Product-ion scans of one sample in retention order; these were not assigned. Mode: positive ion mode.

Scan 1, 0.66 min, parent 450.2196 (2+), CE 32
strong (>30%): 450.2201 110.0715 253.0929
medium (5-30%): 392.7057 441.2145 647.3470 225.0981 441.7118 236.0665 386.1702 519.2516 532.3220 84.0808 393.2081 235.0831 136.0873 377.1650 129.1023 404.2273 328.6580
weak (<5%): 432.6963 166.0604 208.0704 368.1149 368.6520 180.0782 190.0609 648.3504 207.0884 133.0607 115.0862 70.0648 386.6767 165.0776 175.1185 350.1096

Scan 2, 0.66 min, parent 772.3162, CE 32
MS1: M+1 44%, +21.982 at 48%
strong (>30%): 258.1101 104.1070
medium (5-30%): 515.2131 184.0733
weak (<5%): 124.9998 86.0966 258.1577 361.2113 280.0897

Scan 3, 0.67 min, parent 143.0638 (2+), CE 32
strong (>30%): 98.0601 84.0441
medium (5-30%): 99.0439 126.0550 98.0968 69.0336 70.0651 109.0288 125.0227 116.0707 97.0282 96.0439 83.0490 81.0333 110.0711 58.0652 72.0443 156.0767 120.0610 98.0230 101.0227 56.0498 71.0489 108.0113 84.0804 59.0731 85.0276 115.0870 83.0134 55.0543
weak (<5%): 55.0182 97.0767 100.0395 70.0282 124.9385 80.0492

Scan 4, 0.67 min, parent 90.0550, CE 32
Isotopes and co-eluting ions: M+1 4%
strong (>30%): 72.0808
medium (5-30%): 90.0552

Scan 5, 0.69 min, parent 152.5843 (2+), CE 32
strong (>30%): 175.1191 84.0444
medium (5-30%): 121.0685 70.0652 116.0707 112.0873 56.0497 129.5817 85.0287 60.0558 158.0922 98.0659 130.0985 176.1221
weak (<5%): 121.5713 85.0479 144.0719 107.0498 157.1095 97.0649 84.0685 112.0627 113.0231 135.1176 98.5680 227.2398 229.0967 201.1024 68.9775 175.0900

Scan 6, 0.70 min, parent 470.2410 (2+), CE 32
strong (>30%): 470.2414
medium (5-30%): 110.0712 133.0607 431.2701 568.3296 244.0920 404.2138 84.0445 101.0708 88.0392 461.7227 129.1016 412.7274 84.0804
weak (<5%): 403.7239 696.3943 129.0663 340.1840 227.0670 425.7153 221.1046 461.2376 218.1516 195.0862 395.2109 434.7238 249.0986 284.6721 197.1029 342.2281 339.6945 462.2306 70.0651 226.0825 452.7242 413.2319

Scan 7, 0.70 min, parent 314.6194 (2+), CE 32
strong (>30%): 110.0714 88.0393 84.0443 282.4711 340.1886 282.8068 269.8128 404.2170 339.6926 133.0608
medium (5-30%): 284.6696 84.0810 431.2684 70.0289 129.1017 302.1527 287.4854 276.7985 404.7083 221.1024 302.4885 340.6900 197.1042 270.1489 287.8222 288.1491 129.0671 101.0716 304.6656 70.0657 395.7048 216.1399 283.1425 331.6739 214.1318 112.0879

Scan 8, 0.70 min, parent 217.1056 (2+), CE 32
strong (>30%): 84.0444 286.1509
medium (5-30%): 175.1191 199.0951 304.1610 116.0705 287.1530 102.0549 70.0647
weak (<5%): 143.5790 195.0764 112.0865 269.1227 154.0618 158.0929 227.1034 305.1626 208.1029 85.0483 252.0966 167.0812 199.5969 60.0559 115.0863 176.1245 129.0648 56.0497 176.0920 128.1783 157.1112 112.0396 130.0512 89.3955 107.8847

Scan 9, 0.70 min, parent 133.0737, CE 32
strong (>30%): 91.0589 90.0550
weak (<5%): 115.0695 88.0587 116.0536 92.0593 87.0556

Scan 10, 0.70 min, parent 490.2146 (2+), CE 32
strong (>30%): 490.2152 110.0714
medium (5-30%): 133.0609 129.1022 84.0808 416.6882 195.0876 88.0394 244.0924 276.1554 481.2090 481.7073 84.0446 167.0926 424.1907 314.1342 417.1900
weak (<5%): 607.2934 227.0659 432.7026 470.2346 266.1642 350.6666 148.0604 425.6921 102.0546 323.1834 221.1027 259.1272 267.1092 413.2184 423.7013 178.0601 736.3354 129.0690 304.1508

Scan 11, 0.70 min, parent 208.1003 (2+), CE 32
strong (>30%): 84.0444 286.1508
medium (5-30%): 175.1190 304.1611 116.0710 70.0653 287.1509 143.5791
weak (<5%): 112.0872 227.1016 154.0619 199.0943 158.0929 269.1227 102.0551 60.0558 305.1657 85.0476 252.1010 195.0769 130.0986 115.0870 129.0665 226.1171 167.0825 56.0498 251.1137 268.1406 176.0919 176.1214 199.5979 157.1085 213.0895 181.0985 224.1028 140.0821

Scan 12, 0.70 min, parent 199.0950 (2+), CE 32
strong (>30%): 84.0444 286.1505
medium (5-30%): 116.0706 70.0652 227.1028 154.0613 112.0870 175.1192 287.1542
weak (<5%): 269.1243 115.0865 252.0992 176.0932 85.0481 181.0605 143.5783 199.0980 158.0925 268.1416 251.1127 56.0499 226.1194 96.0444 136.0399 181.0985 88.0395 113.0713 241.1302 74.0964 157.1084 224.1026 129.0662 209.0928 112.0397 132.9576

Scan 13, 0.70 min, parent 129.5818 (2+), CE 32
strong (>30%): 84.0445 83.0603
medium (5-30%): 84.0809
weak (<5%): 112.1119 56.0497 70.0650 110.1717 85.0287 86.1953 110.1310

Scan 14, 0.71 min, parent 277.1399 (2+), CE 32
strong (>30%): 110.0715 277.1401 129.1024 84.0808 130.0504
medium (5-30%): 195.0875 131.0538 134.0450 147.0770 148.0797 84.0446 219.6260 148.1157 70.0655 127.0874 88.0393 147.1132 155.0820 130.0848 167.0932 226.1566 268.6278 210.6211 131.0890 85.0478 132.5761 85.0842 416.2145
weak (<5%): 274.1305 116.0343 242.0844 283.1767 101.0705 309.1684 83.0604 98.9848

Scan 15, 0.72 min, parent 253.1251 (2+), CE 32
strong (>30%): 110.0713 235.1189
medium (5-30%): 156.0768 116.0707 236.1217 138.0662
weak (<5%): 74.0602 111.0749 70.0650 84.0446 129.1021 147.1130 84.0805 166.0610 207.1231 387.1862 130.0863 258.1435 162.1023 235.1618 83.0604 93.0445 157.0815

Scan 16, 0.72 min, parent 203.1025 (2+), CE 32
strong (>30%): 138.0550 129.1387 126.0550 112.1120 84.0445 144.0657 130.0504 84.0807
medium (5-30%): 162.5814 168.0657 116.0706 125.5811 186.0766 172.1089 100.0393 70.0653 185.5853 142.0497 133.0977 129.1055 148.5839 98.0601 96.0442 158.1295 88.0869 171.5869 195.1127 115.0864 186.0404 140.0347 130.0867 102.0546 290.1478 140.0698 147.1132 144.0285

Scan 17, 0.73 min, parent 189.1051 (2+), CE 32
strong (>30%): 84.0810 148.5840 84.0444 125.5814 129.1020 143.0532 74.0602 134.5857 130.0500 139.0592 141.0622 126.0554
medium (5-30%): 157.5886 56.0496 102.0557 195.1140 170.9138 130.0862 180.5909 258.1452 149.0846 147.0732 111.5836 144.0663 147.1130 72.0807 139.5791 171.5869 129.0641 95.0604 171.0766 58.0654 70.0653 143.0772 146.0700 73.0839

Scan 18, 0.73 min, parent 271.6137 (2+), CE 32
strong (>30%): 225.1059 118.1226 110.0712 84.0445 156.0765 181.1162
medium (5-30%): 195.0756 100.1121 70.0654 228.1177 212.1029 136.0948 169.0425 111.0732 96.0441 139.0154 224.1040 198.0902 171.0769 163.1051 254.0887 180.1123 116.0700 175.1178 253.0900 227.0608 226.1086 225.0288 184.0888 135.0910 142.0464 227.1190 112.0859 397.1762 95.0597 84.0802

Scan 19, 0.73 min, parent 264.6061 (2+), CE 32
strong (>30%): 226.0817 88.0393 156.0777 110.0711 84.0446 267.1068 147.1126
medium (5-30%): 132.0795 249.0975 198.5807 246.0867 217.0767 189.5755 130.0506 186.0612 133.0615 149.0647 396.1538 148.0617 229.5705 70.0291 130.0869 134.0455 226.5848 84.0812 204.0712 247.0860 102.0553 136.0412 131.0540 221.1044 229.0559 89.0431 217.5723 215.5701 256.0945

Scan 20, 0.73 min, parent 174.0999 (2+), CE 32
strong (>30%): 119.5812 84.0807
medium (5-30%): 84.0445 142.5841 105.5838 128.0708 116.0702 110.0599 120.0834 70.0650 85.0706 156.0650 165.5861 195.1144 60.0561 82.0656 129.1031 201.1233 130.0503 167.1185
weak (<5%): 218.1496 155.9742 127.9797 72.0810 158.0945 130.0992 98.0608 144.0660 146.0835 90.0550 106.0854 72.9386 143.0859 56.0498 102.0549 147.1128

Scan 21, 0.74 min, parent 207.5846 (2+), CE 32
strong (>30%): 84.0444 153.0660 156.0769 190.0663
medium (5-30%): 110.0715 167.0636 130.0493 249.0967 176.0674 267.1089 286.1530 139.0580 153.5674 221.1036 199.0698 102.0549 141.0633 85.0285 190.1068 175.1188 126.0546 144.0635 162.0737 127.0580 116.0704 161.0633 190.5658 134.0587
weak (<5%): 56.0497 172.0602 189.0850 172.0960 176.5684 145.0696 70.0652 129.0617

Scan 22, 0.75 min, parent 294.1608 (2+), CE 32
strong (>30%): 294.1608 129.1024 84.0808
medium (5-30%): 348.1874 130.0862 147.1135 240.1360 234.1447 84.0446 223.1076 285.1559
weak (<5%): 291.1636 216.1339 285.6500 222.1246 195.1145 102.0549 130.1058 354.1794 60.0447 349.1888 459.2216 139.0869 330.1762 153.1012 279.1428 171.1126 297.1530 202.0819 85.0643 168.1111 129.0695 85.0840 101.1071 276.6435 196.1096

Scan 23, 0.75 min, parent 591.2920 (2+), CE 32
strong (>30%): 591.2935
medium (5-30%): 110.0715 132.0770 582.7817 431.2726 568.3316 226.0820 87.0554 84.0445 243.1089 129.1023
weak (<5%): 583.2786 101.0710 115.0502 939.4836 546.7708 209.0558 824.4459 358.1359 84.0807 218.1496 404.2157 574.2693 181.0607 547.2695 582.2966 98.0238 696.3925 197.1035 525.7597 573.7749 221.1033 539.2645 129.0671 244.0931 324.0818

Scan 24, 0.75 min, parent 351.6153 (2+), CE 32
strong (>30%): 241.0709
medium (5-30%): 232.0649 193.0494 184.0437 241.5708 190.5471 126.0553 181.0502 200.0232 223.0601 155.1186 130.5270 133.0282 181.5445 172.0450 142.5260 232.5674 175.0394 84.0448 140.0025 241.1260
weak (<5%): 145.0286 110.0719 351.6129 204.0878 335.1840 154.0333 84.0813 309.2030 102.0552 151.5320 260.0451 112.1126 168.0655 138.0551 158.0122

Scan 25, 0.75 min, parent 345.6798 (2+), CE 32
strong (>30%): 345.6799
medium (5-30%): 166.1139 74.0600 230.6348 175.1189 70.0652 112.0874 84.0443 173.0932 203.1022 323.6649 443.2360
weak (<5%): 102.0554 115.0866 337.1676 56.0497 140.0708 324.1689 231.0960 336.6717 158.0922 304.1605 166.6153 185.0937 168.0652 116.0704 328.1602 231.1383 113.0706 572.2751 269.1256 314.1934 286.1530 328.6602 60.0560 141.0666

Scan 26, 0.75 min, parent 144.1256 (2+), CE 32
strong (>30%): 99.0442 98.0600 100.0759 126.0549 69.0334
medium (5-30%): 72.0443 72.0808 109.0287 83.0488 84.0442 71.0491 70.0651 81.0334 97.0279 96.0442 83.0118 127.0393 58.0654 101.0227 98.0236 55.0178 84.0808 138.1105 80.0492 116.0698 171.1500 114.0542 136.3284 55.0544 107.5441 161.3604 172.7640 50.8869

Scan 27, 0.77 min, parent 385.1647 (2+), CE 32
strong (>30%): 110.0713 156.0774 87.0555 88.0396 368.1424
medium (5-30%): 132.0771 367.6451 84.0446 267.1090 205.0911 395.1710 249.0989 221.1036 527.2278 204.0872 138.0557 338.6230 139.0574 385.1652 70.0288 226.0842 243.1096 265.0473 126.0567 209.0567 248.1116 101.0719 115.0509 222.0967 378.1373 368.6440 187.0788 367.1586 168.0667 239.1179 220.1219

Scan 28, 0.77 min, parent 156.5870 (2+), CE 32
strong (>30%): 110.0714
medium (5-30%): 72.0809 213.0981 111.0745
weak (<5%): 55.0545 95.0605 111.0921 195.0871 83.0608 138.0674 114.0554 93.0447 111.0556 110.0240 84.0807

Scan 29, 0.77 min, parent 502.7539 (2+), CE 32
strong (>30%): 129.1023 502.7553 493.7502 84.0807
medium (5-30%): 494.2460 147.0769 84.0447 234.1091 130.0501 419.2217 290.1449 110.0720 186.1234 618.3167 231.0977 440.2076 102.0551 217.0820 141.0660 101.0708 530.2727 129.0676 373.7096 243.1040
weak (<5%): 241.0827 200.1033 547.2726 296.1703 175.1186 356.1584 257.1263 216.0996 369.1795 195.0748 199.0695 298.4534

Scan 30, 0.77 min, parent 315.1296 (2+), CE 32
strong (>30%): 88.0394 110.0714 283.1345 84.0445 133.0607 302.8130
medium (5-30%): 405.2081 70.0287 221.1030 249.0966 283.4683 270.4733 276.1104 84.0809 340.6865 267.6052 285.1715 297.1310 349.6902 267.1096 111.0745 129.1022 102.0554 303.1463 350.1494 240.1001 136.0394 368.1607 432.2736 431.2741 120.0655 257.1226 129.0657 306.1222 239.1156 284.6702

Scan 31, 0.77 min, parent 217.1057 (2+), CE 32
strong (>30%): 84.0444 175.1192 130.0500 162.5869
medium (5-30%): 304.1611 72.0808 286.1512 106.0500 199.5872 185.5900 70.0653 84.0808 102.0548 176.5846 208.5912 116.0711 143.5793 112.0871 168.0655 85.0287 129.5822 129.1021 287.1387 158.0918 144.0695 163.0883 315.1672 139.5849
weak (<5%): 121.0691 130.0868 204.1360 241.1308 147.1135 181.1009 60.0559 227.1053

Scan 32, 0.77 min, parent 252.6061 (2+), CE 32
strong (>30%): 110.0714 235.1190
medium (5-30%): 156.0770 116.0707 120.0655 138.0660
weak (<5%): 84.0445 133.0494 70.0655 149.0141 165.0102 234.0979 208.0894 85.0285 198.0868 115.0390 102.0552 172.0616 130.0508 243.1091 216.0872 168.5698 136.0755 178.0378 235.0729 74.0596 57.0337 207.1247 83.0607 166.0611 58.7765 84.0802 226.0824

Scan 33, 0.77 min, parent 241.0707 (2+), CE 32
strong (>30%): 84.0445 130.0501
medium (5-30%): 130.0829
weak (<5%): 84.0811 195.0758 167.0820 102.0547 129.1025 130.1065 129.0658 195.1135 223.0703 213.0865 112.0386

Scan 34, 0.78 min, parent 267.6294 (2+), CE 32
strong (>30%): 249.0982 221.1030 110.0714 156.0769
medium (5-30%): 176.0818 84.0444 74.0601 304.1609 433.2057 250.1006 175.1185 222.1061 166.0612 204.0742 203.1019 56.0497 231.0938
weak (<5%): 140.0700 116.0706 158.0928 102.0550 70.0652 415.1938 112.0871 185.0922 157.0792 267.6298 228.0982 111.0734 168.0651 286.1500 177.0840 434.1969 287.1372 305.1600 101.0709

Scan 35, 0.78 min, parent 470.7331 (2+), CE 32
strong (>30%): 470.7336
medium (5-30%): 110.0714 133.0610 431.2732 568.3356 244.0922 404.7061 88.0394 284.6685 129.1024 413.2264 84.0447 404.2149 462.2276 697.3804
weak (<5%): 426.2084 84.0810 227.0657 461.7270 197.1039 435.2128 221.1043 249.0984 218.1495 340.1858 195.0865 342.2232 369.1917 129.0658 432.2751 209.0566 181.0613 569.3347 226.0826 70.0650 249.1523

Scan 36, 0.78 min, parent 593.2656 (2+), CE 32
strong (>30%): 593.2673
medium (5-30%): 110.0715 159.0766 584.7573 385.6986 584.2670 529.2206 535.7532 518.3063 633.3275
weak (<5%): 253.0919 187.0710 390.2133 770.3839 87.0553 84.0811 505.2390 529.7180 129.1013 585.2473 386.2024 500.2249 642.3079 321.6516 141.0661 175.1192 668.2233 536.2529 88.0392 520.7098 112.0870 520.2131 262.1518 115.0865 416.1431 225.0992

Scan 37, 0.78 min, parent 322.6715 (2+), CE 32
strong (>30%): 129.1024 322.6717 84.0808
medium (5-30%): 405.2088 240.1344 314.1612 216.1356 130.1053
weak (<5%): 222.1239 204.1355 198.1227 223.1084 84.0445 423.1987 285.1554 139.0862 215.9960 279.1450 195.1133 76.0393 313.6682 348.1891 171.1122 153.1016 276.0135 312.1652 141.1027 441.2079 294.1590 102.0548 406.2142 291.1630 267.1516 187.1081 297.1575 340.1598

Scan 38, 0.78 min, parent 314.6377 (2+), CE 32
strong (>30%): 88.0394 110.0715 282.8006 84.0445 133.0607 283.1346 284.6679
medium (5-30%): 404.7090 431.2716 340.1862 302.4785 270.1383 70.0289 84.0809 221.1046 349.1941 249.0993 197.1041 129.1029 270.4755 405.2055 285.1694 296.8061 102.0549 418.2182 216.1394 302.8168 287.8125 244.0937 227.0681 288.4764 404.2101 267.1102 396.1971 340.6852 136.0399

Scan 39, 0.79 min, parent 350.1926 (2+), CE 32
strong (>30%): 350.1946 129.1022 84.0445 147.0763 84.0809
medium (5-30%): 130.0502 341.6808 110.0722 186.1233 460.2511 240.1381 147.1130 101.0710 126.0548 102.0547 314.1803 333.1671 222.1250 195.1142 425.2499 257.1251 241.0841 258.1096 130.0856 254.6492 130.1060
weak (<5%): 629.2329 141.1026 138.0548 129.0677 168.1131 205.0984 553.3047 277.1586 223.1109 461.2528

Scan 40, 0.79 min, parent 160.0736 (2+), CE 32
strong (>30%): 101.0597 60.0810
medium (5-30%): 55.0545 83.0489 110.0711 130.5550
weak (<5%): 156.0760 96.0444 119.0488 136.0742 70.0648 91.7399 97.9004 53.8989

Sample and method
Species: Homo sapiens
MS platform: Thermo Q Exactive HF-X Orbitrap
Birth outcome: Live birth
Clinical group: normal semen quality
Material: seminal plasma
Sample: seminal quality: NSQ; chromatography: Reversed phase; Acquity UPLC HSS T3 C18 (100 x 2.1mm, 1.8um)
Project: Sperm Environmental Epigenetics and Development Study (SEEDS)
